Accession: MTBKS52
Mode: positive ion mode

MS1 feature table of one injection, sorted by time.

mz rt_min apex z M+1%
115.963 7.26 1.7e1 - -
112.954 7.27 2.2e1 - -
130.001 7.27 9.1e0 - -
102.011 7.29 1.0e1 - -
527.140 7.30 5.9e1 - -
117.936 7.30 1.1e1 - -
527.149 7.31 6.0e1 - -
111.982 7.31 2.6e1 - -
110.016 7.31 2.4e1 - -
114.969 7.32 1.5e1 - -
112.013 7.34 4.5e1 - -
258.881 7.35 8.1e0 - -
154.986 7.37 1.8e1 - -
157.086 7.37 7.1e0 - -
156.973 7.39 1.5e1 - -
186.951 7.40 5.0e1 - -
130.009 7.40 1.0e1 - -
110.014 7.41 2.4e1 - -
401.167 7.41 2.3e1 - -
140.989 7.42 1.0e1 - -
115.962 7.42 2.0e1 - -
169.974 7.42 1.8e1 - -
156.963 7.42 1.3e1 - -
157.995 7.43 1.8e1 - -
112.960 7.44 2.0e1 - -
114.969 7.44 1.6e1 - -
159.961 7.45 1.5e1 - -
111.515 7.46 1.1e1 - -
111.519 7.48 1.0e1 - -
186.955 7.49 4.9e1 - -
114.965 7.50 1.0e1 - -
114.073 7.51 8.1e0 - -
157.999 7.52 1.9e1 - -
165.122 7.53 3.9e1 - -
147.113 7.53 2.9e1 - -
100.506 7.53 2.1e1 - -
258.874 7.55 9.1e0 - -
117.931 7.57 9.0e0 - -
156.985 7.57 8.1e0 - -
241.881 7.58 1.4e1 - -
366.143 7.59 5.5e1 - -
307.083 7.59 5.2e1 - -
714.388 7.59 5.8e1 - -
715.387 7.59 5.3e1 - -
385.167 7.59 3.5e1 - -
362.285 7.59 2.9e1 - -
267.059 7.59 2.3e1 - -
140.996 7.59 7.7e0 - -
129.954 7.59 7.1e0 - -
296.227 7.60 3.5e1 - -
159.113 7.60 2.8e1 - -
149.128 7.61 4.7e1 - -
1461.618 7.61 1.0e1 - -
141.956 7.62 4.8e1 - -
111.519 7.62 1.1e1 - -
139.988 7.64 1.5e1 - -
110.016 7.66 2.6e1 - -
162.135 7.69 4.5e1 - -
273.079 7.69 3.2e1 - -
135.115 7.69 2.6e1 - -
121.101 7.69 2.1e1 - -
309.095 7.69 1.5e1 - -
237.141 7.70 6.0e1 - -
105.067 7.70 2.0e1 - -
119.085 7.70 2.6e1 - -
268.077 7.70 2.6e1 - -
133.098 7.70 2.5e1 - -
241.877 7.70 1.7e1 - -
271.080 7.71 5.7e1 1 21
137.134 7.71 2.3e1 - -
198.154 7.74 7.1e0 - -
100.007 7.75 7.1e0 - -
117.932 7.76 9.1e0 - -
143.955 7.77 1.1e1 - -
158.000 7.78 2.0e1 - -
114.967 7.78 1.2e1 - -
241.880 7.79 1.7e1 - -
184.982 7.81 1.0e1 - -
199.983 7.81 7.1e0 - -
111.515 7.81 1.3e1 - -
179.134 7.83 7.5e0 - -
139.983 7.84 2.3e1 - -
169.972 7.84 2.3e1 - -
112.955 7.84 2.2e1 - -
187.953 7.84 8.1e0 - -
141.958 7.86 4.5e1 - -
145.922 7.86 9.6e0 - -
241.883 7.86 1.8e1 - -
171.989 7.87 1.2e1 - -
114.972 7.87 7.1e0 - -
154.987 7.88 1.9e1 - -
156.961 7.89 1.1e1 - -
137.980 7.89 9.6e0 - -
186.953 7.92 5.8e1 - -
531.294 7.92 3.7e1 - -
602.344 7.92 1.5e1 - -
301.248 7.93 5.5e1 - -
157.996 7.93 1.6e1 - -
112.013 7.94 4.4e1 - -
636.215 7.94 2.2e1 - -
608.300 7.94 1.9e1 - -
513.271 7.94 1.4e1 - -
547.278 7.95 1.9e1 - -
531.284 7.96 3.6e1 - -
199.979 7.96 7.1e0 - -
169.967 7.97 1.5e1 - -
609.277 7.97 8.1e0 - -
141.957 7.98 4.2e1 - -
117.929 7.98 7.1e0 - -
139.987 7.99 2.0e1 - -
102.024 8.00 9.7e0 - -
115.959 8.02 1.4e1 - -
113.013 8.03 8.1e0 - -
124.953 8.03 8.1e0 - -
114.972 8.05 1.1e1 - -
112.960 8.07 1.9e1 - -
141.960 8.09 4.2e1 - -
149.945 8.09 7.9e0 - -
145.927 8.11 1.6e1 - -
158.005 8.12 2.0e1 - -
143.958 8.13 1.1e1 - -
172.968 8.13 9.1e0 - -
156.965 8.14 1.9e1 - -
111.519 8.15 1.4e1 - -
171.992 8.16 1.7e1 - -
117.955 8.18 1.0e1 - -
143.952 8.19 1.2e1 - -
165.983 8.19 1.1e1 - -
113.009 8.19 8.1e0 - -
110.018 8.19 2.1e1 - -
100.505 8.19 2.1e1 - -
169.977 8.20 2.2e1 - -
115.963 8.22 1.9e1 - -
157.082 8.22 1.3e1 - -
258.890 8.22 1.1e1 - -
126.957 8.24 1.0e1 - -
139.989 8.25 1.8e1 - -
111.981 8.26 3.4e1 - -
169.973 8.26 1.6e1 - -
112.516 8.26 1.0e1 - -
102.010 8.26 9.1e0 - -
303.872 8.26 8.1e0 - -
113.962 8.28 6.7e1 - -
112.955 8.30 2.1e1 - -
154.979 8.30 1.4e1 - -
250.172 8.30 1.2e1 - -
156.966 8.31 1.3e1 - -
144.977 8.31 9.1e0 - -
159.961 8.32 1.6e1 - -
241.883 8.34 1.9e1 - -
139.988 8.35 2.1e1 - -
141.959 8.35 4.7e1 - -
171.987 8.35 1.3e1 - -
130.004 8.35 9.1e0 - -
102.015 8.35 8.1e0 - -
143.956 8.38 2.0e1 - -
142.984 8.38 9.1e0 - -
199.976 8.38 7.5e0 - -
111.515 8.40 1.5e1 - -
145.928 8.41 2.3e1 - -
157.074 8.41 8.1e0 - -
117.958 8.41 1.0e1 - -
169.973 8.42 2.1e1 - -
159.962 8.42 1.7e1 - -
111.983 8.43 2.4e1 - -
139.989 8.44 2.0e1 - -
113.011 8.44 1.1e1 - -
158.155 8.44 9.1e0 - -
112.957 8.46 1.9e1 - -
115.964 8.49 2.1e1 - -
110.015 8.51 3.4e1 - -
303.880 8.52 1.5e1 - -
172.979 8.52 1.0e1 - -
102.025 8.52 8.8e0 - -
165.977 8.54 9.7e0 - -
467.247 8.54 8.1e0 - -
182.965 8.55 1.5e1 - -
111.979 8.56 3.1e1 - -
337.274 8.56 8.1e0 - -
145.929 8.57 1.6e1 - -
114.070 8.57 7.1e0 - -
100.010 8.57 8.1e0 - -
154.989 8.59 1.4e1 - -
186.953 8.61 5.8e1 - -
112.952 8.61 1.3e1 - -
303.866 8.61 1.2e1 - -
157.996 8.62 1.6e1 - -
157.084 8.66 1.1e1 - -
102.029 8.67 9.1e0 - -
186.956 8.68 5.9e1 - -
115.961 8.68 2.2e1 - -
184.975 8.68 1.2e1 - -
112.956 8.68 2.3e1 - -
113.010 8.68 1.0e1 - -
236.935 8.70 9.3e0 - -
143.958 8.73 1.8e1 - -
111.517 8.74 1.8e1 - -
114.969 8.74 1.3e1 - -
101.070 8.74 9.1e0 - -
126.963 8.74 9.1e0 - -
100.008 8.76 1.1e1 - -
139.983 8.77 2.3e1 - -
236.932 8.77 1.1e1 - -
142.996 8.79 8.1e0 - -
159.961 8.81 1.7e1 - -
112.013 8.83 4.6e1 - -
143.068 8.83 7.6e0 - -
241.883 8.84 2.1e1 - -
154.984 8.84 1.9e1 - -
112.514 8.84 9.1e0 - -
141.956 8.85 4.3e1 - -
157.999 8.85 1.9e1 - -
112.955 8.85 1.6e1 - -
184.981 8.85 1.4e1 - -
114.971 8.85 1.4e1 - -
113.006 8.87 9.1e0 - -
111.520 8.88 1.7e1 - -
156.973 8.88 1.4e1 - -
159.964 8.88 1.3e1 - -
128.949 8.90 6.1e1 - -
169.972 8.90 1.7e1 - -
172.972 8.90 7.2e0 - -
110.020 8.91 1.9e1 - -
182.955 8.91 8.8e0 - -
236.938 8.92 1.1e1 - -
113.011 8.93 1.2e1 - -
111.981 8.94 2.4e1 - -
171.989 8.94 1.4e1 - -
141.959 8.96 4.1e1 - -
182.976 8.96 1.4e1 - -
112.513 8.96 1.0e1 - -
126.961 8.96 8.3e0 - -
101.067 9.00 1.1e1 - -
129.998 9.01 1.3e1 - -
169.975 9.01 1.7e1 - -
157.082 9.01 1.3e1 - -
153.982 9.01 9.1e0 - -
141.959 9.02 4.9e1 - -
143.956 9.03 1.5e1 - -
139.981 9.05 2.2e1 - -
487.101 9.05 2.0e1 - -
121.063 9.06 4.1e1 - -
790.365 9.06 2.6e1 - -
111.515 9.06 2.0e1 - -
404.202 9.07 5.4e1 - -
281.096 9.07 2.9e1 - -
466.213 9.07 4.7e1 - -
115.967 9.09 2.0e1 - -
236.933 9.09 7.1e0 - -
112.958 9.12 1.4e1 - -
186.953 9.12 6.6e1 - -
141.955 9.13 4.2e1 - -
171.985 9.13 1.5e1 - -
165.977 9.14 1.0e1 - -
111.517 9.16 1.8e1 - -
126.958 9.18 9.1e0 - -
369.161 9.18 1.5e1 - -
186.957 9.19 5.2e1 - -
115.961 9.20 2.3e1 - -
128.949 9.23 5.5e1 - -
467.234 9.23 8.1e0 - -
121.064 9.23 3.2e1 - -
139.984 9.23 2.3e1 - -
425.132 9.23 2.1e1 - -
141.952 9.24 3.6e1 - -
267.120 9.24 2.4e1 - -
113.014 9.24 9.0e0 - -
143.961 9.25 1.4e1 - -
303.873 9.26 1.2e1 - -
112.957 9.28 2.1e1 - -
117.953 9.29 1.0e1 - -
169.975 9.29 1.4e1 - -
111.981 9.30 3.2e1 - -
112.514 9.30 8.0e0 - -
143.955 9.32 2.1e1 - -
100.012 9.32 9.1e0 - -
141.957 9.33 4.8e1 - -
186.955 9.34 5.8e1 - -
158.004 9.34 1.4e1 - -
114.967 9.36 1.6e1 - -
117.957 9.36 9.0e0 - -
143.063 9.37 1.0e1 - -
145.926 9.39 1.2e1 - -
171.145 9.39 8.1e0 - -
112.515 9.40 1.0e1 - -
130.963 9.41 5.4e1 - -
112.512 9.41 1.3e1 - -
101.070 9.43 1.1e1 - -
157.081 9.44 1.4e1 - -
130.003 9.45 1.0e1 - -
243.875 9.45 8.1e0 - -
159.959 9.47 1.7e1 - -
157.999 9.49 1.5e1 - -
114.968 9.50 1.1e1 - -
111.980 9.50 2.3e1 - -
111.517 9.51 1.8e1 - -
112.520 9.52 8.1e0 - -
169.974 9.53 1.8e1 - -
117.957 9.55 1.2e1 - -
139.985 9.56 2.3e1 - -
156.960 9.56 1.2e1 - -
130.966 9.56 4.7e1 - -
169.977 9.57 1.5e1 - -
113.962 9.58 5.8e1 - -
186.954 9.60 5.6e1 - -
258.885 9.61 1.3e1 - -
113.960 9.62 5.7e1 - -
139.981 9.63 3.0e1 - -
115.963 9.63 2.2e1 - -
165.982 9.63 1.2e1 - -
130.964 9.65 5.3e1 - -
184.982 9.65 1.2e1 - -
112.967 9.65 9.6e0 - -
241.874 9.66 2.1e1 - -
143.958 9.67 1.8e1 - -
111.982 9.68 2.0e1 - -
111.519 9.69 1.9e1 - -
101.065 9.69 8.1e0 - -
169.973 9.71 2.0e1 - -
154.988 9.71 1.5e1 - -
184.979 9.72 1.7e1 - -
112.511 9.73 1.1e1 - -
147.961 9.73 7.1e0 - -
115.961 9.75 2.0e1 - -
110.517 9.76 8.1e0 - -
141.955 9.77 4.0e1 - -
114.966 9.77 1.4e1 - -
171.992 9.77 1.2e1 - -
113.008 9.77 1.0e1 - -
143.069 9.77 7.8e0 - -
183.073 9.79 1.2e1 - -
102.028 9.79 8.0e0 - -
333.197 9.80 8.4e0 - -
126.961 9.81 1.0e1 - -
139.986 9.82 2.1e1 - -
143.958 9.82 2.0e1 - -
145.929 9.82 1.7e1 - -
117.955 9.82 8.1e0 - -
114.010 9.82 7.2e0 - -
113.014 9.83 1.2e1 - -
111.980 9.83 2.3e1 - -
110.016 9.84 2.5e1 - -
112.956 9.85 1.8e1 - -
172.973 9.85 1.0e1 - -
111.519 9.87 1.5e1 - -
114.970 9.88 1.0e1 - -
159.961 9.89 1.7e1 - -
157.083 9.91 1.4e1 - -
141.959 9.92 5.0e1 - -
184.984 9.92 2.4e1 - -
186.953 9.94 3.8e1 - -
143.957 9.94 2.4e1 - -
140.953 9.94 1.0e1 - -
102.027 9.94 1.1e1 - -
145.927 9.98 1.7e1 - -
139.982 9.99 2.2e1 - -
113.010 9.99 1.1e1 - -
157.997 10.00 1.4e1 - -
115.964 10.00 2.4e1 - -
154.987 10.00 1.5e1 - -
446.248 10.00 1.4e1 - -
130.008 10.00 8.9e0 - -
128.947 10.02 5.2e1 1 8
140.993 10.02 1.2e1 - -
171.990 10.02 8.1e0 - -
114.966 10.04 1.0e1 - -
111.516 10.05 1.9e1 - -
241.881 10.05 1.7e1 - -
130.963 10.09 4.4e1 - -
111.520 10.10 1.5e1 - -
415.204 10.11 1.0e1 - -
143.953 10.11 1.8e1 - -
172.978 10.12 8.1e0 - -
113.013 10.13 1.5e1 - -
111.979 10.14 2.2e1 - -
112.956 10.14 1.4e1 - -
157.083 10.14 1.4e1 - -
165.985 10.15 1.1e1 - -
186.956 10.16 5.1e1 - -
101.065 10.16 9.1e0 - -
139.020 10.16 7.8e0 - -
100.006 10.17 7.1e0 - -
353.260 10.19 5.3e1 - -
139.987 10.20 3.2e1 - -
700.336 10.20 2.0e1 - -
126.954 10.20 1.1e1 - -
154.984 10.21 1.1e1 - -
258.882 10.21 8.6e0 - -
130.965 10.22 3.8e1 - -
169.977 10.22 1.5e1 - -
354.259 10.22 9.1e0 - -
111.515 10.23 2.0e1 - -
659.352 10.24 2.0e1 - -
731.276 10.24 1.1e1 - -
101.956 10.26 7.8e0 - -
130.001 10.26 7.6e0 - -
171.992 10.27 1.0e1 - -
115.963 10.28 2.3e1 - -
157.997 10.29 1.8e1 - -
139.983 10.30 2.7e1 - -
